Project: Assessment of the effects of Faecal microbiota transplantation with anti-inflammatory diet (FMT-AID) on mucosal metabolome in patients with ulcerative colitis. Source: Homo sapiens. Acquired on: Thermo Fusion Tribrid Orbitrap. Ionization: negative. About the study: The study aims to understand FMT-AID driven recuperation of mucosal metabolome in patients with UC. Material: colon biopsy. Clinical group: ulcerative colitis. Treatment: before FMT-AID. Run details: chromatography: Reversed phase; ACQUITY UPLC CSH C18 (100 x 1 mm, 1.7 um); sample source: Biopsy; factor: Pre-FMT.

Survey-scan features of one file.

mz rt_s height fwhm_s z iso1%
176.0565 86 1.8e4 23 - -
318.9968 86 1.6e4 23 - -
214.8840 86 1.6e4 32 - -
341.7935 86 1.3e4 9 - -
241.8922 86 1.2e4 18 - -
421.0059 86 1.1e4 9 - -
322.9253 86 9.4e3 9 - -
208.9833 88 9.8e4 19 - -
164.9570 88 5.9e4 21 - -
274.8874 88 3.2e4 26 - -
239.9130 88 2.9e4 16 - -
270.9540 88 2.5e4 18 - -
260.9252 88 1.9e4 27 - -
181.9472 88 1.9e4 18 - -
272.0180 88 1.6e4 11 - -
226.9277 88 1.4e4 21 - -
261.0268 88 1.1e4 12 - -
150.0230 88 9.9e3 39 - -
196.9843 88 7.8e3 21 - -
82.9540 88 7.3e3 20 - -
201.0381 90 8.4e4 7 - -
223.9181 90 7.5e4 23 - -
208.9536 90 6.9e4 27 - -
148.9800 90 6.9e4 23 - -
231.9677 90 6.6e4 7 - -
233.9470 90 4.6e4 11 - -
211.8940 90 3.3e4 11 - -
293.9999 90 2.5e4 11 - -
114.0196 90 2.2e4 25 - -
225.9152 90 2.1e4 23 - -
251.8632 90 2.0e4 32 - -
249.0981 90 1.7e4 14 - -
353.0728 90 1.6e4 57 - -
208.9739 90 1.6e4 9 - -
245.0070 90 1.3e4 21 - -
444.0329 90 1.3e4 14 - -
178.9942 90 1.2e4 9 - -
307.9475 90 1.1e4 16 - -
157.0118 91 1.1e5 11 - -
218.9825 91 5.8e4 11 - -
125.8731 91 5.8e4 50 - -
210.9507 91 2.2e4 25 - -
169.8994 91 2.1e4 25 - -
249.8661 91 2.1e4 27 - -
126.9049 91 2.1e4 32 - -
159.8600 91 1.9e4 46 - -
122.8940 91 1.6e4 48 - -
171.8965 91 1.2e4 19 - -
301.0526 91 9.2e3 16 - -
127.8701 93 3.7e4 48 - -
224.8270 93 2.0e4 27 - -
199.8104 93 1.6e4 25 - -
195.8180 93 1.5e4 37 - -
273.9663 93 1.4e4 14 - -
256.9965 93 1.4e4 44 - -
286.9704 93 1.2e4 7 - -
199.0013 93 1.0e4 28 - -
231.9996 95 3.5e4 16 - -
179.8420 95 2.3e4 18 - -
222.8299 95 2.0e4 27 - -
261.0731 95 1.9e4 18 - -
204.9886 95 1.7e4 20 - -
187.8735 95 1.4e4 11 - -
243.0277 95 8.5e3 21 - -
90.9942 97 2.4e4 16 - -
140.9303 97 2.0e4 20 - -
200.9038 97 1.7e4 12 - -
199.8007 97 1.5e4 37 - -
148.9621 97 1.3e4 14 - -
613.1407 97 1.2e4 20 - -
233.9966 97 1.1e4 11 - -
239.9033 97 9.2e3 11 - -
334.8827 97 7.8e3 11 - -
114.0559 97 7.1e3 18 - -
225.8974 98 8.5e4 28 - -
138.9333 98 6.1e4 20 - -
197.9024 98 3.7e4 28 - -
197.8039 98 2.9e4 16 - -
89.0338 98 2.7e4 21 - -
195.8070 98 2.3e4 16 - -
195.7822 98 1.9e4 7 - -
173.0932 98 1.9e4 12 - -
189.8710 98 1.6e4 21 - -
197.8152 98 1.5e4 27 - -
170.8708 98 1.4e4 27 - -
279.7673 98 1.2e4 21 - -
241.7935 98 1.1e4 21 - -
166.0179 98 1.1e4 57 - -
262.7645 98 8.6e3 11 - -
272.0002 98 7.9e3 14 - -
209.0569 100 6.2e4 18 - -
195.8407 100 2.7e4 9 - -
187.8737 100 2.2e4 12 - -
199.8357 100 1.6e4 35 - -
445.6755 100 1.5e4 14 - -
164.8394 100 1.4e4 37 - -
469.7128 100 1.3e4 14 - -
244.0941 100 1.0e4 9 - -
243.7906 100 8.1e3 12 - -
215.8686 102 1.2e5 25 - -
105.0192 102 1.2e5 18 - -
217.8656 102 7.8e4 25 - -
156.8955 102 7.3e4 20 - -
217.0831 102 7.2e4 16 - -
439.6845 102 5.5e4 18 - -
203.7991 102 4.4e4 53 - -
104.9537 102 3.7e4 30 - -
443.6785 102 3.6e4 18 - -
266.9466 102 3.3e4 11 - -
265.8511 102 3.1e4 27 - -
173.5394 102 2.3e4 14 - -
437.6877 102 2.2e4 18 - -
96.9220 102 2.1e4 20 - -
156.0302 102 1.9e4 25 - -
202.9978 102 1.8e4 11 - -
264.9887 102 1.7e4 12 - -
275.8799 102 1.4e4 32 - -
208.8373 102 1.4e4 18 - -
224.8831 102 1.2e4 18 - -
467.7157 102 1.1e4 12 - -
404.0149 102 1.0e4 14 - -
188.9076 102 9.9e3 18 - -
260.7675 102 9.5e3 21 - -
178.8788 102 9.2e3 11 - -
565.0481 102 6.6e3 12 - -
198.8084 104 1.2e5 53 - -
94.9249 104 1.2e5 23 - -
154.8985 104 1.2e5 20 - -
196.8115 104 9.3e4 53 - -
441.6815 104 6.7e4 18 - -
224.9798 104 5.0e4 11 - -
311.0380 104 4.4e4 23 - -
135.9019 104 2.7e4 37 - -
227.8945 104 2.6e4 30 - -
174.8871 104 2.5e4 27 - -
222.8861 104 2.1e4 14 - -
162.8423 104 1.9e4 21 - -
346.1260 104 1.8e4 12 - -
226.9769 104 1.8e4 11 - -
146.8667 104 1.5e4 16 - -
277.7701 104 1.4e4 23 - -
168.0181 104 1.3e4 12 - -
240.9747 104 1.2e4 9 - -
316.7074 104 1.2e4 21 - -
137.8989 104 1.1e4 21 - -
264.1373 104 1.1e4 21 - -
221.0305 104 9.6e3 48 - -
182.0752 104 8.4e3 12 - -
386.0862 104 8.2e3 16 - -
166.9244 106 4.6e4 28 - -
154.9187 106 4.0e4 25 - -
197.8135 106 3.2e4 30 - -
197.7780 106 3.0e4 23 - -
195.8165 106 3.0e4 44 - -
152.8837 106 2.6e4 20 - -
195.7809 106 2.5e4 14 - -
144.8696 106 1.5e4 14 - -
199.7740 106 1.4e4 43 - -
185.0569 106 1.3e4 14 - -
156.9158 106 1.3e4 20 - -
121.9439 106 1.2e4 32 - -
199.8995 106 1.2e4 27 - -
158.8927 106 1.2e4 16 - -
254.9810 106 9.8e3 21 - -
158.8466 106 9.7e3 28 - -
259.9576 106 8.2e3 14 - -
154.8807 106 6.8e3 12 - -
302.0663 107 3.5e4 23 - -
290.9196 107 2.2e4 9 - -
197.8399 107 2.1e4 20 - -
150.8866 107 2.0e4 18 - -
195.8423 107 1.7e4 7 - -
219.8627 107 1.2e4 21 - -
304.0634 107 1.0e4 20 - -
181.9175 107 1.0e4 16 - -
172.8679 107 8.7e3 14 - -
288.9225 109 6.2e4 11 - -
286.9254 109 5.2e4 12 - -
163.8469 109 4.0e4 25 - -
161.8498 109 3.7e4 25 - -
239.0675 109 3.5e4 23 - -
119.9469 109 3.3e4 34 - -
177.8448 109 3.3e4 30 - -
203.8444 109 3.0e4 25 - -
179.8421 109 2.3e4 20 - -
211.8309 109 1.9e4 27 - -
232.9148 109 1.8e4 36 - -
275.0174 109 1.8e4 73 - -
256.0941 109 1.8e4 18 - -
219.8565 109 1.7e4 21 - -
279.9081 109 1.6e4 18 - -
181.8375 109 1.4e4 27 - -
257.9606 109 1.4e4 18 - -
165.8440 109 1.4e4 18 - -
245.1145 109 1.3e4 18 - -
261.8134 109 1.2e4 21 - -
176.8842 109 9.3e3 20 - -
180.8596 109 8.4e3 16 - -
161.8423 109 7.9e3 18 - -
196.8854 109 7.8e3 32 - -
